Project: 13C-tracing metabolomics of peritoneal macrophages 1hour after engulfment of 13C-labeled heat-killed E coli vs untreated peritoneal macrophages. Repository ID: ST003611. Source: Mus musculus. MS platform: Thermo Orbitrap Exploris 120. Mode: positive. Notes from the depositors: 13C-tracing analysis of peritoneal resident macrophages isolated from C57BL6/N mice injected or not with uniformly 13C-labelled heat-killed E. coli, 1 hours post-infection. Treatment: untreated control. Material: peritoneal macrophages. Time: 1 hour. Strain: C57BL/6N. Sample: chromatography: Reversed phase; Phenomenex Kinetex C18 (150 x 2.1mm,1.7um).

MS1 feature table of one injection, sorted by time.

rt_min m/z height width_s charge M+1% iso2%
3.74 91.028 8.2e5 2 - - -
3.74 130.035 8.0e5 2 - - -
3.74 140.991 8.0e5 2 - - -
3.74 211.011 7.9e5 3 - - -
3.74 312.943 7.8e5 2 - - -
3.74 246.162 7.7e5 1 - - -
3.74 407.258 7.2e5 2 - - -
3.74 291.885 6.9e5 3 - - -
3.74 432.257 6.8e5 5 - - -
3.74 78.999 6.7e5 5 - - -
3.74 157.989 6.6e5 3 - - -
3.74 391.779 6.3e5 3 - - -
3.74 120.526 5.9e5 2 - - -
3.74 385.754 5.7e5 2 2 58 -
3.74 102.533 5.5e5 2 - - -
3.74 82.022 4.5e5 2 - - -
3.74 379.243 4.3e5 2 - - -
3.74 411.758 4.0e5 5 - - -
3.74 131.055 3.8e5 2 - - -
3.74 378.745 3.7e5 4 - - -
3.74 304.903 3.3e5 1 - - -
3.74 400.748 3.3e5 5 - - -
3.74 436.303 3.2e5 4 - - -
3.74 202.996 3.0e5 2 - - -
3.74 421.291 2.4e5 2 - - -
3.75 371.265 1.0e6 2 2 48 -
3.75 401.762 9.1e5 3 2 48 -
3.75 123.049 8.0e5 2 - - -
3.75 131.035 6.9e5 1 - - -
3.75 763.607 5.1e5 2 - - -
3.75 421.227 5.0e5 2 2 76 -
3.75 386.732 5.0e5 6 - - -
3.75 344.289 5.0e5 5 - - -
3.75 242.011 4.8e5 3 - - -
3.75 423.769 4.3e5 2 - - -
3.75 787.893 4.0e5 4 2 72 -
3.75 139.018 4.0e5 3 - - -
3.75 426.320 3.8e5 3 - - -
3.75 398.842 3.6e5 5 - - -
3.75 421.279 3.5e5 2 - - -
